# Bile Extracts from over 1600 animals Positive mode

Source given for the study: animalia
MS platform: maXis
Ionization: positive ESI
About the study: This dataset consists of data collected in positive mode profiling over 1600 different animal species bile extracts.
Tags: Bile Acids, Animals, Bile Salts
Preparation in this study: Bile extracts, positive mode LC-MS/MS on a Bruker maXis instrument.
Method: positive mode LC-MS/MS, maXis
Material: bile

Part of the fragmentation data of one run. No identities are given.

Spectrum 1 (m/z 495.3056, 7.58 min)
Mass | 495.307 | 493.378 | 493.335 | 493.265 | 467.311 | 455.290 | 451.320 | 440.250 | 439.246 | 439.118 | 422.227 | 421.238 | 393.240 | 353.248 | 353.182 | 265.132 | 253.146 | 245.160 | 187.013 | 184.076 | 163.087 | 149.131
Int. | 37.1 | 13.4 | 8.3 | 6.2 | 5.0 | 5.0 | 12.9 | 26.1 | 100.0 | 5.5 | 4.9 | 5.0 | 16.0 | 5.0 | 5.3 | 6.9 | 4.7 | 11.2 | 5.6 | 6.5 | 4.9 | 4.7

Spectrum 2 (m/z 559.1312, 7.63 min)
Mass | 559.130 | 557.431 | 557.373 | 557.303 | 556.436 | 520.287 | 515.322 | 490.360 | 489.258 | 477.294 | 465.221 | 347.279 | 306.181 | 284.998 | 284.157 | 263.151 | 263.130 | 225.059 | 223.067 | 178.083 | 142.942 | 141.127
Int. | 100.0 | 5.9 | 6.6 | 2.9 | 3.4 | 5.2 | 2.9 | 3.2 | 3.5 | 2.8 | 2.9 | 2.8 | 3.2 | 3.2 | 3.6 | 2.9 | 3.7 | 6.0 | 2.8 | 2.8 | 4.5 | 4.5

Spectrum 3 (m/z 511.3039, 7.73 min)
Mass | 511.300 | 509.373 | 509.306 | 473.403 | 471.311 | 456.244 | 455.244 | 396.088 | 383.250 | 369.155 | 313.086 | 289.169 | 288.169 | 287.161 | 283.266 | 257.269 | 256.264 | 256.237 | 202.102 | 173.095 | 157.095 | 142.941
Int. | 100.0 | 3.8 | 4.2 | 1.7 | 1.7 | 4.3 | 7.0 | 1.6 | 2.1 | 3.2 | 1.7 | 2.1 | 2.7 | 10.3 | 3.8 | 1.8 | 5.4 | 1.7 | 1.9 | 1.6 | 1.8 | 1.7

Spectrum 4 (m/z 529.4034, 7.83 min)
Mass | 529.409 | 527.374 | 527.340 | 511.348 | 511.309 | 471.322 | 462.305 | 459.346 | 403.326 | 388.255 | 181.122 | 175.149 | 160.996
Int. | 100.0 | 7.2 | 7.5 | 6.8 | 4.2 | 3.7 | 5.8 | 4.1 | 3.9 | 4.8 | 4.1 | 3.7 | 3.7

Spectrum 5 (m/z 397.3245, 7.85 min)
Mass | 397.324 | 395.348 | 395.292 | 379.332 | 377.340 | 301.153 | 285.111 | 274.254 | 229.164 | 227.173 | 199.154 | 197.133 | 184.073 | 176.135 | 173.136 | 157.102 | 147.130 | 147.089 | 139.074 | 135.118 | 133.105 | 121.111
Int. | 100.0 | 6.4 | 5.4 | 5.4 | 5.4 | 6.1 | 6.5 | 5.4 | 4.3 | 4.4 | 5.3 | 4.8 | 7.9 | 4.4 | 6.3 | 5.3 | 5.3 | 4.3 | 4.4 | 6.1 | 8.3 | 7.4

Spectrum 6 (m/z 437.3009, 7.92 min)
Mass | 437.300 | 435.327 | 434.372 | 401.310 | 397.216 | 395.376 | 395.297 | 313.248 | 281.223 | 257.194 | 253.138 | 204.095 | 189.131 | 184.075 | 163.153 | 161.099 | 134.087 | 133.100 | 130.167 | 107.089 | 105.075 | 95.088
Int. | 100.0 | 6.3 | 3.8 | 2.5 | 2.5 | 2.2 | 3.0 | 3.4 | 2.2 | 2.2 | 2.2 | 2.8 | 4.2 | 3.2 | 4.5 | 2.7 | 2.3 | 2.5 | 2.3 | 2.2 | 2.2 | 3.7

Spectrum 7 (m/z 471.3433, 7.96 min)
Mass | 471.343 | 469.325 | 469.227 | 453.385 | 428.270 | 413.378 | 413.285 | 413.220 | 403.324 | 395.337 | 268.138 | 231.143 | 219.025 | 150.146 | 145.095 | 126.098 | 111.080
Int. | 100.0 | 11.4 | 3.6 | 3.9 | 3.6 | 3.8 | 4.7 | 4.2 | 4.9 | 3.5 | 3.8 | 6.0 | 4.2 | 3.7 | 3.6 | 3.4 | 3.6

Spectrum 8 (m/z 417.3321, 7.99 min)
Mass | 417.331 | 415.404 | 415.290 | 377.269 | 347.292 | 327.235 | 287.201 | 273.180 | 264.208 | 256.208 | 229.159 | 215.186 | 208.951 | 199.149 | 197.060 | 195.048 | 190.173 | 178.097 | 165.091 | 145.106 | 125.097 | 105.069
Int. | 100.0 | 6.1 | 14.0 | 11.1 | 5.5 | 6.3 | 5.5 | 6.3 | 5.4 | 5.3 | 5.9 | 6.2 | 6.3 | 7.0 | 5.6 | 6.8 | 5.5 | 5.5 | 6.8 | 8.4 | 5.3 | 9.4

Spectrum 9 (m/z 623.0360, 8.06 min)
Mass | 623.032 | 559.026 | 558.018 | 541.016 | 540.003 | 477.987 | 475.997 | 457.983 | 455.993 | 415.970 | 415.934 | 413.972 | 393.970 | 353.951 | 351.945 | 331.954 | 311.953 | 291.934 | 289.951 | 287.950 | 269.935 | 125.994
Int. | 100.0 | 7.2 | 39.2 | 17.9 | 96.1 | 54.9 | 23.9 | 11.0 | 21.7 | 12.0 | 6.1 | 18.4 | 23.0 | 7.0 | 8.8 | 13.2 | 6.9 | 6.8 | 5.4 | 10.3 | 6.7 | 6.6

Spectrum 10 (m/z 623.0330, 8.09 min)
Mass | 623.037 | 621.416 | 558.016 | 541.014 | 540.009 | 478.975 | 477.988 | 475.995 | 457.976 | 455.989 | 416.960 | 415.974 | 413.978 | 393.969 | 373.971 | 353.958 | 351.958 | 333.950 | 331.958 | 291.947 | 290.923 | 289.941
Int. | 87.5 | 5.0 | 29.3 | 11.0 | 100.0 | 6.0 | 36.6 | 23.1 | 6.4 | 18.9 | 5.6 | 15.5 | 16.4 | 26.0 | 5.2 | 5.3 | 6.6 | 7.2 | 12.5 | 4.5 | 5.4 | 13.4

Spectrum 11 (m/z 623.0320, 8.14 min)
Mass | 623.037 | 558.017 | 541.007 | 540.005 | 494.006 | 478.978 | 477.987 | 475.994 | 457.982 | 455.986 | 415.964 | 413.981 | 393.968 | 369.311 | 352.309 | 351.959 | 351.304 | 333.944 | 331.955 | 289.948 | 253.201 | 247.933
Int. | 88.5 | 38.1 | 9.9 | 100.0 | 6.1 | 6.5 | 45.5 | 22.5 | 8.1 | 17.4 | 18.0 | 15.8 | 23.3 | 8.9 | 10.9 | 9.6 | 31.0 | 6.2 | 12.7 | 9.9 | 6.0 | 6.1

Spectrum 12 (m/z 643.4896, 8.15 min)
Mass | 643.487 | 641.475 | 641.439 | 547.262 | 507.341 | 505.324 | 446.313 | 445.322 | 445.290 | 429.348 | 428.322 | 428.286 | 427.316 | 427.203 | 426.301 | 406.294 | 343.218 | 331.221 | 276.083 | 239.168 | 199.149 | 101.069
Int. | 100.0 | 9.5 | 11.3 | 4.6 | 6.8 | 4.3 | 9.2 | 19.9 | 7.1 | 5.2 | 25.4 | 11.5 | 73.7 | 4.3 | 7.3 | 4.3 | 6.2 | 5.4 | 4.4 | 7.2 | 5.6 | 4.8

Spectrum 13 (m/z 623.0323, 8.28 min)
Mass | 623.030 | 558.016 | 541.009 | 540.003 | 478.992 | 477.990 | 475.994 | 457.984 | 455.987 | 415.973 | 413.981 | 411.982 | 395.965 | 393.962 | 369.313 | 352.301 | 351.958 | 351.303 | 331.952 | 289.937 | 287.949 | 253.195
Int. | 100.0 | 45.8 | 13.9 | 92.5 | 7.1 | 46.6 | 28.0 | 9.1 | 24.5 | 22.0 | 15.2 | 7.3 | 7.2 | 18.5 | 12.3 | 10.8 | 10.2 | 30.1 | 12.8 | 8.8 | 9.4 | 7.9

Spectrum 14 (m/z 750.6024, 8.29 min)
Mass | 415.314 | 415.252 | 414.267 | 413.264 | 413.152 | 301.134 | 184.074
Int. | 5.2 | 3.0 | 22.5 | 100.0 | 3.2 | 9.8 | 16.1

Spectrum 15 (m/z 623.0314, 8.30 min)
Mass | 623.035 | 558.021 | 557.948 | 541.009 | 540.006 | 477.987 | 475.995 | 455.988 | 415.972 | 413.979 | 393.969 | 369.316 | 352.946 | 352.310 | 351.965 | 351.304 | 331.951 | 329.954 | 311.947 | 291.939 | 289.946 | 253.196
Int. | 88.3 | 34.5 | 6.2 | 10.9 | 100.0 | 32.5 | 22.1 | 23.5 | 26.4 | 12.2 | 25.9 | 8.2 | 6.4 | 7.9 | 7.6 | 26.3 | 11.5 | 6.2 | 6.9 | 9.2 | 6.9 | 10.4

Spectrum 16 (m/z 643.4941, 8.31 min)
Mass | 643.489 | 641.443 | 525.382 | 505.335 | 505.301 | 446.356 | 445.329 | 443.310 | 428.319 | 427.315 | 427.218 | 425.301 | 403.263 | 375.280 | 356.163 | 307.147 | 239.163 | 203.180 | 193.157 | 174.036 | 135.009 | 124.091
Int. | 100.0 | 11.2 | 3.6 | 4.9 | 4.0 | 3.9 | 13.2 | 5.0 | 8.8 | 66.0 | 5.3 | 4.1 | 3.6 | 4.3 | 3.6 | 3.9 | 6.2 | 4.0 | 3.8 | 4.4 | 4.3 | 4.1

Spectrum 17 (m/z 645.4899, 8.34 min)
Mass | 645.494 | 643.490 | 643.334 | 642.462 | 642.388 | 612.293 | 604.331 | 601.525 | 545.417 | 489.332 | 445.322 | 443.316 | 428.336 | 427.321 | 384.825 | 383.335 | 351.278 | 348.093 | 275.153 | 193.197 | 161.106 | 144.936
Int. | 100.0 | 56.9 | 9.2 | 5.7 | 12.1 | 7.8 | 5.6 | 5.5 | 7.6 | 9.2 | 16.1 | 5.6 | 11.5 | 32.8 | 6.1 | 6.4 | 5.5 | 5.5 | 9.6 | 5.5 | 7.1 | 6.7

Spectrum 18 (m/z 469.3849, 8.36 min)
Mass | 469.384 | 467.471 | 467.423 | 467.337 | 467.297 | 466.523 | 466.444 | 466.404 | 455.352 | 431.319 | 430.329 | 429.320 | 428.282 | 427.358 | 427.274 | 401.297 | 351.363 | 351.320 | 222.115 | 205.067 | 165.021 | 107.088
Int. | 100.0 | 1.7 | 1.6 | 5.0 | 6.0 | 2.6 | 2.0 | 1.6 | 2.1 | 2.8 | 2.4 | 4.5 | 4.1 | 1.9 | 5.5 | 1.7 | 2.1 | 1.9 | 1.8 | 2.0 | 1.8 | 1.6

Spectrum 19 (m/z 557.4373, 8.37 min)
Mass | 557.439 | 555.396 | 555.294 | 554.419 | 541.376 | 491.320 | 313.162 | 271.125 | 246.238 | 226.949 | 207.098 | 158.965 | 147.106 | 142.940 | 109.105
Int. | 100.0 | 8.5 | 6.4 | 7.4 | 4.3 | 3.7 | 4.3 | 4.2 | 3.9 | 4.8 | 8.4 | 5.6 | 3.8 | 11.0 | 3.8

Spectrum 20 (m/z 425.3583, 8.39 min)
Mass | 425.359 | 423.322 | 405.336 | 387.310 | 315.159 | 218.199 | 215.122 | 207.170 | 205.157 | 185.874 | 184.886 | 164.157 | 161.999 | 149.136 | 142.931 | 137.104 | 135.120 | 133.095 | 125.105 | 109.104 | 107.093 | 105.077
Int. | 100.0 | 7.8 | 3.1 | 3.3 | 3.3 | 2.9 | 2.9 | 2.9 | 2.9 | 2.9 | 5.7 | 3.1 | 3.0 | 4.9 | 3.5 | 5.9 | 4.7 | 3.3 | 3.3 | 4.9 | 5.8 | 3.0

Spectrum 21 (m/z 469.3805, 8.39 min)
Mass | 469.383 | 467.328 | 466.528 | 466.350 | 436.300 | 430.333 | 429.315 | 428.296 | 427.303 | 339.209 | 255.220 | 200.950 | 191.119 | 187.113 | 177.035 | 163.138 | 151.121 | 127.058 | 123.118 | 95.087
Int. | 100.0 | 9.8 | 4.3 | 3.6 | 2.9 | 3.8 | 8.3 | 3.9 | 3.8 | 3.0 | 2.9 | 2.9 | 3.2 | 3.3 | 2.9 | 4.2 | 3.3 | 3.0 | 5.5 | 3.2

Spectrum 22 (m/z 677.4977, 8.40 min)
Mass | 677.495 | 675.558 | 675.501 | 657.354 | 200.956 | 185.078 | 184.075 | 135.002
Int. | 100.0 | 3.0 | 3.9 | 2.7 | 15.2 | 7.8 | 84.1 | 4.7

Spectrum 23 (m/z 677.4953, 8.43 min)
Mass | 677.495 | 675.553 | 675.495 | 675.425 | 674.508 | 600.431 | 441.295 | 431.349 | 377.253 | 369.205 | 336.922 | 267.114 | 246.124 | 200.957 | 199.085 | 185.083 | 185.054 | 184.887 | 184.073 | 127.032 | 125.002 | 108.081
Int. | 100.0 | 2.1 | 6.3 | 4.7 | 3.2 | 1.7 | 1.6 | 2.3 | 2.2 | 1.8 | 3.0 | 1.6 | 1.7 | 7.0 | 2.7 | 4.4 | 1.8 | 1.7 | 44.3 | 1.7 | 3.6 | 1.6

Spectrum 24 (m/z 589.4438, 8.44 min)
Mass | 589.441 | 587.469 | 587.407 | 587.309 | 569.461 | 547.256 | 531.416 | 525.301 | 464.312 | 463.300 | 461.318 | 419.292 | 368.288 | 337.167 | 277.183 | 252.875 | 215.087 | 199.100 | 171.053 | 165.133 | 142.942 | 110.035
Int. | 100.0 | 7.9 | 4.4 | 4.5 | 1.9 | 1.6 | 1.8 | 2.2 | 1.6 | 2.5 | 1.7 | 1.9 | 2.0 | 2.0 | 2.1 | 1.7 | 2.2 | 2.0 | 1.7 | 1.6 | 1.9 | 2.2

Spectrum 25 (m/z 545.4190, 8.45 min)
Mass | 545.417 | 543.422 | 542.431 | 505.322 | 504.272 | 503.320 | 487.360 | 486.541 | 475.377 | 445.342 | 419.275 | 415.238 | 403.183 | 361.315 | 244.210 | 177.168 | 176.997 | 171.126 | 165.098 | 158.970 | 146.116 | 142.943
Int. | 100.0 | 11.9 | 2.5 | 2.6 | 2.1 | 3.3 | 2.2 | 2.1 | 2.6 | 3.0 | 3.9 | 2.2 | 2.2 | 2.2 | 2.2 | 2.4 | 2.2 | 3.0 | 2.3 | 2.2 | 2.9 | 8.2

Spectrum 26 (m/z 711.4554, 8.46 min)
Mass | 711.458 | 709.541 | 709.445 | 709.400 | 709.183 | 708.498 | 653.468 | 652.472 | 652.285 | 529.471 | 528.469 | 528.418 | 461.389 | 443.292 | 432.388 | 301.139 | 295.225 | 243.172 | 242.059 | 200.957 | 155.072 | 146.990
Int. | 100.0 | 4.0 | 2.6 | 2.9 | 2.7 | 2.8 | 3.8 | 6.3 | 2.9 | 5.5 | 15.6 | 4.5 | 3.0 | 3.0 | 2.7 | 2.7 | 3.6 | 2.7 | 2.6 | 2.7 | 2.7 | 4.7

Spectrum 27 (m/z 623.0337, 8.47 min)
Mass | 623.032 | 558.016 | 557.962 | 541.009 | 540.006 | 477.990 | 475.996 | 457.982 | 455.986 | 415.975 | 413.980 | 411.983 | 395.970 | 393.965 | 373.961 | 353.953 | 351.953 | 331.947 | 291.939 | 290.931 | 289.939 | 171.061
Int. | 88.3 | 38.6 | 11.2 | 13.8 | 100.0 | 42.6 | 33.7 | 8.5 | 26.9 | 13.9 | 20.9 | 6.2 | 6.8 | 29.4 | 7.5 | 7.8 | 9.4 | 17.2 | 7.5 | 6.7 | 8.7 | 7.0

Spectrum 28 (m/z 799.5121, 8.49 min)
Mass | 799.505 | 797.576 | 797.458 | 797.349 | 463.307 | 460.369 | 457.347 | 448.403 | 443.304 | 442.275 | 441.293 | 433.366 | 431.322 | 429.316 | 417.304 | 413.261 | 405.333 | 403.358 | 403.274 | 351.307 | 185.067 | 184.074
Int. | 100.0 | 4.8 | 4.6 | 4.6 | 3.8 | 3.2 | 5.0 | 3.2 | 4.0 | 3.1 | 4.7 | 3.4 | 3.3 | 4.3 | 4.3 | 3.5 | 4.8 | 6.6 | 3.3 | 5.0 | 4.4 | 54.6

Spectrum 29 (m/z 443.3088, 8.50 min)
Mass | 443.310 | 441.304 | 246.154 | 245.149 | 243.133
Int. | 25.1 | 6.2 | 11.0 | 100.0 | 7.9

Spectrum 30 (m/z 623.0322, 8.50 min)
Mass | 623.032 | 558.012 | 541.012 | 540.007 | 478.990 | 477.995 | 475.998 | 457.972 | 455.987 | 415.966 | 413.973 | 411.982 | 393.969 | 373.970 | 351.958 | 331.946 | 309.951 | 289.943 | 287.954 | 248.982 | 247.928 | 245.938
Int. | 92.7 | 24.3 | 13.1 | 100.0 | 7.7 | 38.8 | 25.2 | 6.2 | 17.4 | 15.0 | 15.2 | 5.9 | 19.4 | 6.5 | 8.1 | 12.0 | 5.6 | 11.5 | 7.1 | 5.5 | 5.5 | 7.5

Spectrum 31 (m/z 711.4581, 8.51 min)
Mass | 711.457 | 709.539 | 709.455 | 676.313 | 675.520 | 652.459 | 529.467 | 528.472 | 444.313 | 443.312 | 431.252 | 360.315 | 345.019 | 245.150 | 243.137 | 243.118 | 221.082 | 215.093 | 199.090 | 197.138 | 171.068 | 146.983
Int. | 100.0 | 3.3 | 2.6 | 2.0 | 2.8 | 4.6 | 2.8 | 7.4 | 2.0 | 14.3 | 2.3 | 2.6 | 1.9 | 6.1 | 2.1 | 2.2 | 2.0 | 3.7 | 2.8 | 2.7 | 2.3 | 3.3

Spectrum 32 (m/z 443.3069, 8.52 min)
Mass | 443.302 | 441.301 | 315.150 | 286.171 | 246.148 | 245.148 | 243.134 | 229.159
Int. | 23.4 | 10.7 | 3.8 | 3.4 | 14.9 | 100.0 | 11.0 | 3.6

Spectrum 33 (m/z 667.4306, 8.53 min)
Mass | 667.429 | 665.460 | 665.411 | 664.498 | 631.503 | 631.459 | 607.442 | 495.289 | 443.303 | 359.028 | 311.307 | 311.280 | 287.134 | 232.090 | 226.949 | 215.121 | 201.160 | 200.951 | 199.097 | 183.104 | 171.063 | 155.071
Int. | 100.0 | 4.4 | 3.9 | 2.7 | 2.6 | 2.1 | 3.6 | 2.3 | 6.2 | 3.2 | 2.5 | 3.2 | 2.1 | 4.3 | 2.7 | 2.1 | 2.1 | 2.7 | 2.1 | 2.1 | 3.3 | 4.4

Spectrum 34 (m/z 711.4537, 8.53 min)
Mass | 711.460 | 709.500 | 709.173 | 709.058 | 708.494 | 708.175 | 653.463 | 652.472 | 652.360 | 644.521 | 571.294 | 529.473 | 528.470 | 443.303 | 421.244 | 375.319 | 353.206 | 200.951 | 184.891 | 171.062 | 141.055 | 139.076
Int. | 100.0 | 3.8 | 20.9 | 3.1 | 2.3 | 17.7 | 3.8 | 11.6 | 2.3 | 2.4 | 2.8 | 6.4 | 13.0 | 6.1 | 2.3 | 2.2 | 2.4 | 2.3 | 3.5 | 2.7 | 2.4 | 3.2

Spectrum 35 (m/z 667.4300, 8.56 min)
Mass | 667.427 | 665.533 | 665.445 | 448.370 | 443.304 | 395.235 | 369.165 | 361.045 | 359.027 | 311.297 | 301.144 | 259.117 | 249.129 | 239.091 | 233.223 | 226.948 | 225.039 | 200.948 | 190.918 | 161.138 | 155.053 | 143.081
Int. | 100.0 | 4.4 | 9.5 | 3.7 | 4.7 | 4.0 | 4.1 | 3.6 | 9.1 | 5.3 | 3.5 | 4.4 | 4.2 | 5.8 | 3.5 | 6.0 | 3.7 | 4.1 | 4.2 | 3.6 | 5.3 | 3.5

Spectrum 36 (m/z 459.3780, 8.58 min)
Mass | 459.382 | 457.454 | 457.421 | 457.370 | 457.319 | 456.441 | 443.341 | 419.333 | 419.260 | 417.323 | 415.322 | 415.273 | 248.137 | 243.235 | 237.159 | 191.025 | 185.113 | 184.885 | 171.108 | 164.073 | 138.061 | 121.091
Int. | 100.0 | 7.5 | 4.7 | 9.3 | 27.8 | 8.5 | 5.5 | 7.3 | 4.9 | 10.7 | 6.3 | 5.0 | 5.5 | 4.4 | 4.6 | 4.7 | 4.4 | 6.9 | 5.1 | 8.2 | 4.9 | 4.7

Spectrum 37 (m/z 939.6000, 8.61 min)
Mass | 939.598 | 937.577 | 880.580 | 523.420 | 520.444 | 519.442 | 519.400 | 517.421 | 517.300 | 508.397 | 507.391 | 505.380 | 501.404 | 489.414 | 485.368 | 475.418 | 471.368 | 449.355 | 441.290 | 435.335 | 305.985 | 226.961
Int. | 100.0 | 2.3 | 1.5 | 1.6 | 1.6 | 1.8 | 2.1 | 2.4 | 1.5 | 2.4 | 1.6 | 1.9 | 1.6 | 2.1 | 1.5 | 1.6 | 1.5 | 1.7 | 2.9 | 1.8 | 2.2 | 1.8

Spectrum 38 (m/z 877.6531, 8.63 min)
Mass | 877.653 | 875.632 | 485.368 | 477.428 | 472.297 | 467.346 | 461.341 | 460.391 | 459.379 | 459.337 | 456.316 | 456.265 | 455.310 | 455.279 | 447.353 | 445.371 | 443.313 | 442.289 | 441.297 | 200.951 | 184.079 | 146.984
Int. | 100.0 | 9.0 | 5.8 | 5.9 | 6.9 | 7.3 | 10.4 | 8.1 | 17.9 | 8.8 | 8.7 | 5.3 | 13.7 | 12.6 | 12.0 | 5.6 | 6.2 | 7.4 | 23.3 | 7.1 | 10.1 | 7.9

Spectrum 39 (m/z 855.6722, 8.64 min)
Mass | 853.588 | 801.657 | 784.645 | 783.635 | 766.623 | 765.628 | 442.284 | 441.295 | 435.334 | 433.351 | 415.325 | 397.308 | 370.321 | 369.301 | 353.328 | 352.311 | 351.300 | 255.215 | 253.192 | 241.197 | 184.081 | 159.121
Int. | 18.3 | 11.5 | 12.9 | 29.1 | 11.6 | 23.1 | 12.1 | 94.0 | 10.7 | 11.9 | 32.3 | 37.9 | 15.6 | 49.3 | 15.5 | 31.4 | 100.0 | 12.7 | 24.5 | 13.5 | 11.2 | 10.4

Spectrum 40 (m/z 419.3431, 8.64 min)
Mass | 419.345 | 417.378 | 417.325 | 387.320 | 351.284 | 341.307 | 321.146 | 275.099 | 220.125 | 186.893 | 173.136 | 167.038 | 150.029 | 149.026 | 145.100 | 134.079 | 133.107 | 121.035
Int. | 16.9 | 8.7 | 4.9 | 5.3 | 3.4 | 3.2 | 3.8 | 3.2 | 3.2 | 3.6 | 4.6 | 4.0 | 10.8 | 100.0 | 3.6 | 3.8 | 3.9 | 4.5

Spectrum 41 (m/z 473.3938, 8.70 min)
Mass | 473.391 | 471.455 | 471.372 | 470.466 | 470.426 | 470.363 | 458.407 | 432.322 | 431.325 | 430.367 | 428.307 | 390.293 | 246.188 | 203.104 | 200.956 | 135.007 | 95.088
Int. | 100.0 | 8.3 | 29.9 | 9.3 | 6.0 | 6.7 | 5.3 | 7.2 | 9.2 | 6.1 | 5.8 | 6.7 | 6.9 | 6.0 | 15.9 | 18.1 | 5.9

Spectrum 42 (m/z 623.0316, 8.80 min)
Mass | 623.030 | 621.431 | 620.488 | 558.019 | 541.004 | 540.008 | 477.991 | 475.997 | 475.934 | 457.984 | 455.985 | 416.961 | 415.964 | 413.979 | 393.971 | 373.957 | 351.959 | 331.954 | 290.927 | 289.946 | 269.940 | 245.935
Int. | 93.6 | 8.7 | 8.0 | 38.5 | 11.1 | 100.0 | 32.8 | 25.2 | 8.1 | 6.8 | 20.3 | 6.7 | 16.2 | 10.3 | 24.6 | 7.4 | 17.0 | 18.0 | 9.4 | 11.0 | 10.5 | 9.0

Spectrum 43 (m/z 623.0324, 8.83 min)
Mass | 623.036 | 621.440 | 620.499 | 558.011 | 541.007 | 540.007 | 477.987 | 475.991 | 457.963 | 455.985 | 415.976 | 413.972 | 393.969 | 391.975 | 373.963 | 371.970 | 351.957 | 331.953 | 289.941 | 287.946 | 168.003 | 158.966
Int. | 98.3 | 9.0 | 10.3 | 32.0 | 22.0 | 100.0 | 32.2 | 22.7 | 6.4 | 17.9 | 18.4 | 14.1 | 26.0 | 7.3 | 6.7 | 6.6 | 12.1 | 8.9 | 12.2 | 6.4 | 6.3 | 7.7

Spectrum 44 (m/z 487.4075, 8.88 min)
Mass | 487.409 | 485.397 | 485.356 | 484.485 | 484.374 | 449.405 | 447.342 | 447.238 | 446.342 | 445.349 | 443.329 | 439.345 | 417.400 | 380.337 | 333.241 | 283.259 | 231.118 | 216.925 | 159.088 | 149.058
Int. | 100.0 | 6.4 | 11.1 | 17.2 | 6.6 | 4.9 | 12.8 | 5.6 | 6.6 | 13.3 | 6.1 | 5.0 | 6.3 | 4.9 | 5.1 | 6.9 | 5.1 | 7.9 | 5.1 | 6.2

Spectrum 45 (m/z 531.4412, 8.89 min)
Mass | 531.440 | 529.434 | 529.319 | 528.336 | 471.389 | 471.339 | 471.312 | 463.373 | 461.346 | 459.368 | 380.289 | 349.243 | 316.807 | 277.165 | 263.181 | 226.953 | 193.121 | 189.001 | 178.068 | 158.968 | 142.942 | 109.098
Int. | 100.0 | 34.4 | 6.4 | 5.2 | 5.9 | 8.7 | 8.6 | 7.2 | 5.5 | 5.9 | 5.3 | 5.9 | 5.4 | 5.9 | 5.5 | 13.1 | 5.6 | 6.2 | 5.6 | 9.6 | 5.3 | 7.9

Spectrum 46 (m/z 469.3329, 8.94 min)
Mass | 467.327 | 399.315 | 205.204 | 95.053
Int. | 90.0 | 78.9 | 74.5 | 100.0

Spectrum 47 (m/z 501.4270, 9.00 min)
Mass | 501.424 | 499.501 | 499.411 | 499.382 | 499.336 | 499.281 | 498.495 | 459.373 | 255.202 | 235.138 | 226.949 | 184.891 | 158.969 | 142.947
Int. | 100.0 | 8.9 | 15.3 | 13.8 | 7.1 | 5.3 | 5.8 | 13.8 | 5.3 | 6.0 | 13.7 | 37.7 | 26.6 | 5.4

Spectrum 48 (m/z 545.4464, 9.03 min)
Mass | 543.477 | 543.447 | 543.416 | 543.330 | 543.286 | 542.470 | 542.427 | 485.365 | 295.935 | 294.885 | 284.810 | 277.099 | 252.870 | 206.896 | 153.072 | 144.936 | 142.936 | 138.032 | 135.120 | 130.165 | 121.103
Int. | 100.0 | 83.3 | 68.6 | 18.9 | 15.7 | 11.9 | 12.1 | 22.1 | 12.6 | 11.9 | 11.4 | 13.8 | 11.6 | 12.4 | 11.9 | 12.6 | 41.9 | 12.3 | 19.4 | 17.4 | 13.8

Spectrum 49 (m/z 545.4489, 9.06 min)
Mass | 545.451 | 543.461 | 543.398 | 543.332 | 542.274 | 507.355 | 487.406 | 485.367 | 458.382 | 427.326 | 347.246 | 305.219 | 292.871 | 291.207 | 263.255 | 247.089 | 216.923 | 204.982 | 204.940 | 184.891 | 142.944 | 135.005
Int. | 100.0 | 39.7 | 26.9 | 6.9 | 8.4 | 6.5 | 7.1 | 6.6 | 7.4 | 7.2 | 6.9 | 6.6 | 6.2 | 6.5 | 5.8 | 6.9 | 7.3 | 6.4 | 6.6 | 6.9 | 23.5 | 13.1

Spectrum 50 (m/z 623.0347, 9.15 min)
Mass | 623.029 | 621.517 | 621.449 | 558.014 | 541.005 | 540.008 | 478.995 | 477.988 | 475.993 | 455.989 | 415.975 | 413.980 | 393.968 | 393.945 | 331.951 | 289.938 | 287.949 | 226.952 | 216.920 | 158.964 | 142.943 | 125.999
Int. | 79.4 | 8.0 | 10.3 | 21.7 | 8.9 | 100.0 | 7.3 | 24.7 | 21.5 | 14.0 | 15.5 | 20.8 | 14.9 | 13.8 | 23.1 | 8.9 | 7.0 | 8.0 | 6.9 | 11.2 | 9.4 | 7.3

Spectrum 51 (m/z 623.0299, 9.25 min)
Mass | 623.030 | 621.492 | 621.452 | 620.479 | 619.527 | 558.005 | 540.990 | 540.003 | 477.984 | 476.004 | 455.981 | 416.946 | 415.971 | 413.972 | 393.968 | 353.954 | 351.961 | 333.962 | 331.958 | 291.942 | 289.944 | 226.954
Int. | 82.7 | 14.9 | 20.5 | 11.6 | 10.8 | 51.7 | 10.9 | 100.0 | 49.7 | 26.3 | 16.9 | 12.3 | 18.7 | 12.5 | 45.1 | 17.6 | 16.3 | 9.7 | 15.7 | 9.0 | 9.4 | 13.6

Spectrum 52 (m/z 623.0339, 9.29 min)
Mass | 623.031 | 621.484 | 558.974 | 558.015 | 556.307 | 555.301 | 541.003 | 539.995 | 539.901 | 479.007 | 477.985 | 475.974 | 455.989 | 455.961 | 415.972 | 413.975 | 395.965 | 393.967 | 351.965 | 331.956 | 290.925 | 226.948
Int. | 68.0 | 12.6 | 8.2 | 38.6 | 8.8 | 18.1 | 20.0 | 100.0 | 9.2 | 8.7 | 51.7 | 16.4 | 20.5 | 16.1 | 13.7 | 9.8 | 8.3 | 28.0 | 9.5 | 14.3 | 8.3 | 15.5

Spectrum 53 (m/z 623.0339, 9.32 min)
Mass | 623.036 | 621.484 | 558.016 | 555.316 | 541.000 | 540.001 | 539.937 | 477.989 | 475.982 | 455.996 | 415.970 | 413.970 | 393.973 | 393.958 | 333.951 | 331.947 | 289.945 | 269.939 | 245.934 | 226.952 | 216.922 | 125.993
Int. | 81.5 | 16.5 | 41.1 | 10.8 | 16.3 | 100.0 | 16.2 | 29.1 | 14.6 | 22.6 | 12.3 | 10.7 | 23.0 | 22.5 | 13.9 | 18.0 | 11.0 | 11.3 | 11.3 | 16.8 | 13.5 | 10.4

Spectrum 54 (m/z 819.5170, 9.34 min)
Mass | 819.517 | 764.449 | 763.449 | 763.295 | 762.445 | 708.392 | 707.388 | 598.353 | 394.214
Int. | 16.0 | 11.7 | 50.5 | 4.0 | 100.0 | 3.9 | 8.7 | 3.8 | 3.5

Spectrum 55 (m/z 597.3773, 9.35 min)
Mass | 595.474 | 595.433 | 595.297 | 563.380 | 561.402 | 561.373 | 555.310 | 527.409 | 526.423 | 525.429 | 525.284 | 351.294 | 340.376 | 274.263 | 226.952 | 213.166 | 200.953 | 191.005 | 190.965 | 190.919 | 164.917 | 158.967
Int. | 7.6 | 5.8 | 3.5 | 4.4 | 9.3 | 8.3 | 6.1 | 10.0 | 31.4 | 100.0 | 4.8 | 3.8 | 3.1 | 5.4 | 20.9 | 3.3 | 7.5 | 3.2 | 3.5 | 4.5 | 5.2 | 13.7

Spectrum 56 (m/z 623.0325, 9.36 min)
Mass | 623.028 | 620.490 | 619.480 | 558.018 | 540.993 | 540.004 | 477.985 | 477.938 | 475.985 | 455.983 | 415.970 | 413.975 | 393.968 | 351.967 | 351.942 | 309.956 | 292.921 | 291.937 | 290.922 | 289.937 | 226.950 | 216.918
Int. | 82.6 | 13.2 | 10.6 | 31.7 | 12.1 | 100.0 | 61.9 | 12.5 | 16.3 | 17.8 | 22.3 | 12.7 | 19.2 | 15.7 | 10.7 | 15.6 | 10.4 | 11.6 | 12.8 | 14.0 | 14.2 | 14.8

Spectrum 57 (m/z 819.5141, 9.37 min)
Mass | 819.523 | 765.460 | 764.449 | 763.448 | 762.443 | 708.399 | 707.394 | 598.344 | 394.199 | 226.950 | 216.924 | 184.068
Int. | 21.3 | 3.2 | 13.5 | 57.2 | 100.0 | 6.4 | 12.0 | 5.4 | 3.0 | 7.2 | 4.4 | 3.0

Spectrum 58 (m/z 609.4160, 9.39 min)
Mass | 607.478 | 607.424 | 607.392 | 606.589 | 606.505 | 606.467 | 570.389 | 569.378 | 541.453 | 540.416 | 539.445 | 457.246 | 457.188 | 351.279 | 336.928 | 226.958 | 226.930 | 225.112 | 200.954 | 184.884 | 153.053 | 135.008
Int. | 45.2 | 27.2 | 27.8 | 11.1 | 12.5 | 13.3 | 25.3 | 100.0 | 11.1 | 16.0 | 14.3 | 23.1 | 11.4 | 11.4 | 28.3 | 20.9 | 20.3 | 11.4 | 98.3 | 11.4 | 10.9 | 21.2

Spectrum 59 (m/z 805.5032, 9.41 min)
Mass | 803.646 | 803.563 | 751.444 | 750.436 | 750.256 | 749.432 | 749.317 | 748.428 | 748.219 | 694.375 | 693.372 | 584.344 | 503.465 | 380.186 | 294.943 | 283.274 | 226.950 | 216.918 | 200.956 | 176.062 | 158.964 | 101.075
Int. | 5.2 | 5.6 | 5.9 | 11.9 | 4.8 | 63.6 | 6.2 | 100.0 | 7.1 | 6.9 | 13.3 | 4.8 | 3.8 | 14.5 | 3.8 | 4.4 | 19.5 | 4.0 | 7.0 | 3.8 | 3.8 | 3.9

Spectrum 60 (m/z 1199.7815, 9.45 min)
Mass | 1199.777 | 1197.746 | 869.782 | 227.950 | 226.941 | 216.925
Int. | 100.0 | 3.4 | 2.9 | 3.5 | 3.4 | 2.7
